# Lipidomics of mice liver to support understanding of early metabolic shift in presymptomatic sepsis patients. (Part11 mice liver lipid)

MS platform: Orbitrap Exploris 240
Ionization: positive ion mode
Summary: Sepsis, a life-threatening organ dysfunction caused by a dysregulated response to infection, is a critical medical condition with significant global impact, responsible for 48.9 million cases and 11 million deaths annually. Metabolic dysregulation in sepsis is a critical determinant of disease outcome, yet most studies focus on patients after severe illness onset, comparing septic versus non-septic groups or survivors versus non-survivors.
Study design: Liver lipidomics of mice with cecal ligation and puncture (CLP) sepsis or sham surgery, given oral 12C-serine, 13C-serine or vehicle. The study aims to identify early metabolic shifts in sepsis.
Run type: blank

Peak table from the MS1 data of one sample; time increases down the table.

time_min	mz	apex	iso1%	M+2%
13.56	340.864	7.0e4	-	-
13.57	590.551	2.1e5	-	-
13.57	782.587	1.5e5	-	-
13.57	775.077	1.2e5	-	-
13.57	712.609	1.1e5	-	-
13.57	335.279	9.5e4	-	-
13.57	1018.257	9.1e4	-	-
13.57	780.572	6.0e4	-	-
13.57	993.816	5.9e4	-	-
13.58	982.258	1.1e5	-	-
13.58	1076.301	1.0e5	-	-
13.58	1229.710	1.0e5	-	-
13.58	908.550	8.6e4	-	-
13.58	663.166	8.5e4	-	-
13.58	926.269	6.0e4	-	-
13.59	475.414	1.5e5	-	-
13.59	760.057	9.8e4	-	-
13.59	334.915	7.7e4	-	-
13.59	469.329	5.1e4	-	-
13.60	1202.390	1.9e5	97	100
13.60	817.278	9.6e4	-	-
13.60	550.510	8.9e4	-	-
13.60	535.335	8.2e4	-	-
13.60	794.578	7.0e4	-	-
13.62	925.270	1.3e5	-	-
13.62	740.221	1.3e5	-	-
13.62	1188.357	1.2e5	-	-
13.62	425.364	1.0e5	-	-
13.62	703.414	1.0e5	-	-
13.62	796.631	9.9e4	-	-
13.62	868.645	9.6e4	-	-
13.62	795.581	7.6e4	-	-
13.63	762.560	1.3e5	-	-
13.63	936.269	1.2e5	92	93
13.63	796.581	1.2e5	-	-
13.63	941.704	1.1e5	-	-
13.63	550.629	8.7e4	-	-
13.63	1043.772	5.5e4	-	-
13.64	897.665	1.0e5	83	-
13.64	729.497	8.3e4	-	-
13.64	238.099	8.3e4	-	-
13.64	830.610	7.8e4	-	-
13.64	1215.748	6.8e4	-	-
13.64	820.604	6.3e4	-	-
13.64	876.529	6.1e4	-	-
13.64	573.359	5.9e4	-	-
13.64	286.927	5.1e4	-	-
13.64	636.981	4.8e4	-	-
13.65	814.282	1.1e5	-	-
13.65	818.277	9.0e4	-	-
13.65	564.359	8.4e4	-	-
13.65	840.626	7.7e4	-	-
13.65	1024.621	7.0e4	-	-
13.65	617.466	6.8e4	-	-
13.65	601.374	6.7e4	-	-
13.65	856.636	6.1e4	-	-
13.65	312.362	5.9e4	-	-
13.65	688.521	4.9e4	-	-
13.66	591.496	1.7e5	42	-
13.66	815.285	1.2e5	48	-
13.66	670.242	8.6e4	-	-
13.66	848.628	6.1e4	-	-
13.66	855.972	4.9e4	-	-
13.67	716.437	1.4e5	-	-
13.67	984.257	9.9e4	-	-
13.67	1040.631	7.5e4	-	-
13.67	894.664	5.9e4	105	-
13.67	875.651	5.8e4	-	-
13.67	413.266	5.6e4	-	-
13.68	992.812	9.9e4	-	-
13.68	612.184	8.7e4	-	-
13.68	555.176	7.1e4	-	-
13.68	391.284	6.0e4	-	-
13.68	732.447	4.9e4	-	-
13.69	789.577	8.5e4	-	-
13.69	927.690	8.4e4	-	-
13.69	799.590	7.8e4	-	-
13.69	626.660	6.3e4	-	-
13.69	704.213	5.6e4	-	-
13.70	982.258	1.2e5	68	-
13.70	836.623	8.3e4	-	-
13.70	469.296	7.8e4	-	-
13.70	408.851	7.6e4	-	-
13.70	466.374	5.4e4	-	-
13.70	1277.409	5.0e4	-	-
13.71	856.305	9.3e4	-	-
13.71	733.546	9.0e4	-	-
13.71	687.202	8.7e4	-	-
13.71	498.452	6.2e4	-	-
13.71	834.615	6.0e4	-	-
13.71	821.604	5.8e4	-	-
13.71	604.790	5.6e4	-	-
13.71	714.587	5.2e4	-	-
13.71	578.438	5.1e4	-	-
13.71	728.602	5.0e4	-	-
13.71	742.619	5.0e4	-	-
13.72	486.867	1.1e5	-	-
13.72	702.215	1.0e5	-	-
13.72	243.942	5.1e4	-	-
13.72	671.242	4.8e4	-	-
13.73	703.546	7.1e4	-	-
13.73	818.592	6.0e4	-	-
13.73	406.389	5.3e4	-	-
13.75	699.596	6.5e4	-	-
13.75	608.386	5.5e4	-	-
13.75	970.739	5.0e4	-	-
13.76	687.506	1.0e5	-	-
13.76	698.593	8.8e4	-	-
13.76	543.842	8.7e4	-	-
13.76	362.866	6.1e4	-	-
13.76	631.393	6.1e4	-	-
13.76	498.400	4.9e4	-	-
13.77	936.749	1.3e5	-	-
13.77	701.860	9.0e4	-	-
13.77	832.608	7.7e4	-	-
13.77	942.705	5.6e4	-	-
13.77	754.658	5.4e4	-	-
13.78	711.522	9.0e4	-	-
13.78	782.576	8.3e4	-	-
13.78	686.505	8.2e4	-	-
13.78	491.309	7.1e4	-	-
13.78	672.527	5.0e4	-	-
13.78	690.268	4.8e4	-	-
13.79	520.486	1.1e5	-	-
13.79	521.829	9.9e4	-	-
13.79	584.438	7.8e4	-	-
13.79	1040.633	7.1e4	-	-
13.79	615.488	6.0e4	-	-
13.79	604.456	5.6e4	-	-
13.79	780.572	5.2e4	-	-
13.79	661.496	5.0e4	-	-
13.79	496.385	4.7e4	-	-
13.80	222.112	8.6e4	-	-
13.80	777.574	8.0e4	-	-
13.80	624.138	7.4e4	-	-
13.80	786.577	7.1e4	-	-
13.80	294.867	5.7e4	-	-
13.81	626.660	5.8e4	-	-
13.81	772.690	5.7e4	-	-
13.81	643.527	5.7e4	-	-
13.82	640.588	1.1e5	-	-
13.82	798.595	9.3e4	-	-
13.82	933.692	6.5e4	-	-
13.82	284.331	6.4e4	-	-
13.82	391.342	5.7e4	-	-
13.82	909.555	5.5e4	-	-
13.82	450.415	4.8e4	-	-
13.83	803.589	8.9e4	-	-
13.83	522.205	5.0e4	-	-
13.83	674.557	4.7e4	-	-
13.83	485.388	4.6e4	-	-
13.84	923.773	9.5e4	-	-
13.84	476.838	5.9e4	-	-
13.84	643.818	5.7e4	-	-
13.86	633.507	8.6e4	-	-
13.86	538.539	6.5e4	-	-
13.86	700.520	5.6e4	-	-
13.86	704.212	5.0e4	-	-
13.86	373.099	4.8e4	-	-
13.87	572.437	1.6e5	-	-
13.87	628.551	1.5e5	43	-
13.87	668.619	1.3e5	-	-
13.87	756.634	1.2e5	62	-
13.87	955.758	1.1e5	54	-
13.87	978.832	9.8e4	60	-
13.87	684.614	8.0e4	-	-
13.87	1006.866	7.4e4	-	-
13.87	551.345	7.1e4	-	-
13.87	691.506	7.1e4	-	-
13.87	775.566	4.9e4	-	-
13.87	469.393	4.8e4	-	-
13.88	922.771	1.7e5	-	-
13.88	927.727	8.3e4	82	-
13.88	725.532	7.7e4	-	-
13.88	848.631	6.6e4	-	-
13.88	649.481	6.2e4	-	-
13.88	1035.680	5.7e4	-	-
13.88	711.522	5.1e4	-	-
13.88	615.455	4.9e4	-	-
13.88	630.194	4.8e4	-	-
13.88	491.810	4.7e4	-	-
13.88	291.253	4.6e4	-	-
13.89	728.495	1.2e5	-	-
13.89	363.311	6.1e4	-	-
13.89	1013.749	5.8e4	-	-
13.89	579.362	5.8e4	-	-
13.89	439.382	5.8e4	-	-
13.89	557.446	5.6e4	-	-
13.89	598.629	4.7e4	-	-
13.90	628.381	1.0e5	-	-
13.90	607.459	9.0e4	-	-
13.90	801.586	7.5e4	-	-
13.90	510.400	7.0e4	-	-
13.90	937.570	6.2e4	-	-
13.90	554.427	6.2e4	-	-
13.90	584.358	5.0e4	-	-
13.91	820.600	8.7e4	-	-
13.91	772.568	8.2e4	-	-
13.91	1056.279	7.8e4	-	-
13.91	656.582	6.6e4	-	-
